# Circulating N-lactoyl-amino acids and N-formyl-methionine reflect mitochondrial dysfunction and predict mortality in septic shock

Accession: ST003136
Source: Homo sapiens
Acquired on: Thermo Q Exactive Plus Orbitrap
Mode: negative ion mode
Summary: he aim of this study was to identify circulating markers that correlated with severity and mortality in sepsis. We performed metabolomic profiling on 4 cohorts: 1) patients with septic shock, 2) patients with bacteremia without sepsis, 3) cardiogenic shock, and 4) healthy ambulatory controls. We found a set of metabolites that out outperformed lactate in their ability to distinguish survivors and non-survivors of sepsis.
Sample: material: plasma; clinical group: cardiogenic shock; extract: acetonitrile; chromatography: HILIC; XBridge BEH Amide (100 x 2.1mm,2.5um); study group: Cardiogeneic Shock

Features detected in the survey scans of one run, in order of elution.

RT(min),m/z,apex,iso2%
13.90,118.933,3.1e4,-
13.96,117.929,4.0e5,-
13.96,192.911,2.7e5,-
13.96,273.883,1.7e5,-
13.96,114.934,1.7e5,-
13.96,351.859,4.3e4,-
13.96,194.915,3.8e4,-
13.96,172.965,3.4e4,-
13.98,292.946,1.9e5,-
13.98,100.004,6.8e4,-
14.01,370.869,5.8e4,-
14.03,130.061,3.1e4,-
14.05,194.899,4.1e4,-
14.05,428.838,3.5e4,-
14.07,91.030,1.2e5,-
14.07,293.945,3.3e4,-
14.09,90.010,1.3e5,-
14.09,199.007,1.0e5,-
14.09,234.976,6.7e4,-
14.12,75.009,3.0e5,-
14.14,293.176,3.8e5,-
14.14,467.141,5.5e4,-
14.16,248.974,1.4e5,-
14.16,141.021,3.2e4,-
14.20,199.171,7.3e4,-
14.20,143.071,6.6e4,-
14.20,222.968,5.0e4,-
14.23,265.148,1.2e5,-
14.23,297.153,4.9e4,-
14.25,325.184,1.9e5,-
14.25,311.169,1.5e5,-
14.25,227.202,9.0e4,-
14.25,241.218,5.7e4,-
14.25,172.951,3.9e4,-
14.25,297.244,3.8e4,-
14.25,271.228,3.3e4,-
14.25,299.259,3.2e4,-
14.27,114.020,1.2e5,-
14.27,120.057,7.9e4,-
14.27,339.200,7.1e4,-
14.27,281.249,6.4e4,-
14.27,144.057,5.4e4,-
14.27,94.030,5.3e4,-
14.27,269.249,4.1e4,-
14.27,214.969,3.2e4,-
14.29,115.040,1.4e5,-
14.29,304.928,1.3e5,-
14.29,118.041,1.3e5,-
14.29,220.971,1.2e5,-
14.29,244.961,1.1e5,-
14.29,352.213,8.9e4,-
14.29,130.041,8.6e4,-
14.29,117.056,7.0e4,-
14.29,116.025,6.8e4,-
14.29,132.057,5.4e4,-
14.29,235.122,5.2e4,-
14.29,364.889,4.2e4,-
14.29,128.045,4.1e4,-
14.29,157.087,3.9e4,-
14.31,91.030,3.5e5,-
14.31,87.020,1.1e5,-
14.31,167.983,9.3e4,-
14.31,134.047,8.4e4,-
14.31,142.041,7.0e4,-
14.31,228.005,4.6e4,-
14.31,292.192,4.2e4,-
14.31,226.951,4.0e4,-
14.31,351.013,3.5e4,-
14.31,172.063,3.1e4,-
14.33,172.950,4.2e4,-
14.36,285.990,6.3e4,-
14.36,229.002,4.0e4,-
14.36,156.005,3.7e4,-
14.38,227.005,4.8e5,-
14.38,122.025,1.1e5,-
14.38,156.998,5.8e4,-
14.38,172.952,4.2e4,-
14.38,105.047,3.4e4,-
14.40,232.979,6.4e5,-
14.42,233.924,1.1e5,-
14.42,156.001,7.8e4,-
14.42,391.289,6.7e4,-
14.42,233.978,6.4e4,-
14.44,232.925,7.1e5,-
14.44,168.981,6.1e4,-
14.47,116.973,7.1e4,-
14.47,172.966,3.8e4,-
14.49,118.918,1.4e5,-
14.51,122.025,1.1e5,-
14.51,286.974,3.3e4,-
14.53,94.981,7.9e5,-
14.58,246.981,1.3e5,-
14.58,328.985,4.3e4,-
14.58,164.012,4.2e4,-
14.64,278.001,4.2e4,-
14.66,313.931,1.0e5,-
14.69,116.973,7.2e4,-
14.69,257.016,4.8e4,-
14.71,236.953,1.4e5,-
14.71,196.984,3.5e4,-
14.73,118.927,9.6e4,-
14.73,313.053,9.2e4,-
14.73,374.328,7.7e4,-
14.73,336.964,4.8e4,-
14.73,184.995,4.3e4,-
14.73,276.943,4.0e4,-
14.75,216.854,3.1e4,-
14.79,254.961,2.4e5,-
14.79,167.021,1.3e5,-
14.82,196.994,7.5e5,-
14.82,310.902,2.9e5,-
14.82,292.892,2.3e5,-
14.82,248.987,6.6e4,-
14.82,311.902,6.1e4,-
14.82,314.929,5.7e4,-
14.82,252.979,4.7e4,-
14.82,334.939,4.4e4,-
14.82,312.899,4.1e4,-
14.82,270.935,4.1e4,-
14.84,179.038,1.9e5,-
14.84,256.962,1.1e5,-
14.84,155.947,1.0e5,-
14.84,102.064,5.1e4,-
14.84,293.891,4.5e4,-
14.86,360.935,4.3e4,-
14.86,252.925,4.1e4,-
14.88,122.025,1.1e5,-
14.88,234.922,7.0e4,-
14.88,396.866,5.5e4,-
14.88,417.906,3.3e4,-
14.88,294.889,3.3e4,-
14.90,173.958,6.3e5,-
14.90,286.912,2.5e5,-
14.90,288.909,1.2e5,-
14.90,250.982,1.2e5,-
14.90,338.895,6.3e4,-
14.90,268.131,3.9e4,-
14.90,310.141,3.3e4,-
14.92,83.025,6.8e5,-
14.92,336.899,4.1e5,-
14.92,209.934,1.3e5,37
14.92,197.994,8.2e4,-
14.92,221.031,8.0e4,-
14.92,348.935,6.5e4,-
14.92,474.843,5.2e4,-
14.92,414.876,4.8e4,-
14.92,186.077,4.4e4,-
14.92,172.966,3.8e4,-
14.92,212.929,3.3e4,-
14.95,210.932,5.1e5,-
14.95,156.944,6.0e4,-
14.97,73.030,5.3e5,-
14.97,74.025,6.8e4,-
14.97,198.991,5.1e4,-
14.97,295.086,3.1e4,-
14.99,267.091,4.4e4,-
14.99,287.912,4.2e4,-
14.99,137.996,3.1e4,-
15.01,343.995,2.8e5,-
15.01,300.968,1.6e5,-
15.01,335.903,1.1e5,-
15.01,144.067,5.1e4,-
15.01,260.918,4.7e4,-
15.01,148.041,4.5e4,-
15.01,280.958,3.4e4,-
15.01,215.015,3.3e4,-
15.01,440.885,3.3e4,-
15.03,258.921,4.2e5,-
15.03,276.932,2.0e5,-
15.03,340.924,1.6e5,11
15.03,418.902,1.1e5,-
15.03,257.925,1.1e5,-
15.03,337.899,8.8e4,-
15.03,197.093,6.7e4,-
15.03,171.067,4.7e4,-
15.03,299.972,3.8e4,-
15.06,156.013,1.2e5,-
15.06,204.971,1.0e5,-
15.06,220.945,6.0e4,-
15.06,277.932,3.9e4,-
15.08,176.984,1.0e5,-
15.08,182.989,9.2e4,-
15.08,180.952,5.0e4,-
15.10,87.045,1.5e5,-
15.12,235.954,2.0e5,-
15.12,124.002,6.3e4,-
15.12,164.978,4.5e4,-
15.14,339.928,5.6e4,-
15.14,275.936,4.9e4,-
15.17,311.169,1.1e5,-
15.17,116.973,8.8e4,-
15.17,102.038,7.9e4,-
15.17,380.906,3.5e4,-
15.17,82.954,3.5e4,-
15.19,339.200,7.1e4,-
15.21,259.921,7.1e4,-
15.23,74.025,6.7e4,-
15.23,194.940,5.9e4,-
15.25,96.978,8.4e4,-
15.25,222.991,7.9e4,-
15.25,239.060,7.1e4,-
15.25,162.960,3.7e4,-
15.25,197.958,3.5e4,-
15.28,265.075,5.6e4,-
15.28,313.079,3.6e4,-
15.28,242.985,3.3e4,-
15.30,325.185,1.1e5,-
15.30,114.936,7.8e4,-
15.30,80.917,3.6e4,-
15.30,358.881,3.3e4,-
15.32,76.970,3.3e5,-
15.32,95.981,1.1e5,-
15.34,165.041,7.0e4,-
15.36,126.017,1.1e5,-
15.36,134.973,1.0e5,-
15.36,230.013,8.8e4,-
15.36,204.913,5.4e4,-
15.36,129.092,5.4e4,-
15.36,120.017,5.2e4,-
15.36,118.005,4.4e4,-
15.39,91.030,4.5e5,-
15.39,198.954,1.1e5,-
15.39,104.026,9.2e4,-
15.39,135.971,7.2e4,-
15.39,130.931,3.3e4,-
15.41,97.041,4.9e5,-
15.41,255.233,4.3e5,-
15.41,95.025,3.9e5,-
15.41,283.265,3.1e5,-
15.41,93.010,3.0e5,-
15.41,100.986,2.8e5,-
15.41,212.075,2.2e5,-
15.41,96.009,1.9e5,-
15.41,86.025,1.8e5,-
15.41,126.905,1.7e5,-
15.41,112.986,1.7e5,-
15.41,143.108,1.5e5,-
15.41,84.009,1.3e5,-
15.41,312.823,1.2e5,-
15.41,159.010,1.0e5,-
15.41,191.108,9.6e4,-
15.41,98.949,8.0e4,-
15.41,116.960,7.6e4,-
15.41,281.249,7.2e4,-
15.41,171.139,6.3e4,-
15.41,77.015,5.6e4,-
15.41,101.981,5.4e4,-
15.41,139.976,5.2e4,-
15.41,74.962,5.1e4,-
15.41,215.033,4.7e4,-
15.41,330.919,4.3e4,-
15.41,297.153,4.2e4,-
15.41,119.947,4.2e4,-
15.41,144.976,3.9e4,-
15.41,92.928,3.8e4,-
15.41,233.155,3.6e4,-
15.41,134.895,3.3e4,-
15.41,110.000,3.3e4,-
15.41,416.022,3.2e4,-
15.47,106.041,4.1e5,-
15.47,124.052,3.9e5,-
15.47,82.041,3.8e5,-
15.47,99.020,2.1e5,-
15.47,110.036,2.1e5,-
15.47,136.052,2.0e5,-
15.47,120.057,1.7e5,-
15.47,94.005,1.6e5,-
15.47,84.029,1.1e5,-
15.47,140.047,1.0e5,-
15.47,145.052,9.4e4,-
15.47,178.062,6.4e4,-
15.47,159.068,6.0e4,-
15.47,115.051,4.2e4,-
15.47,144.057,3.9e4,-
15.47,101.036,3.5e4,-
15.47,190.074,3.2e4,-
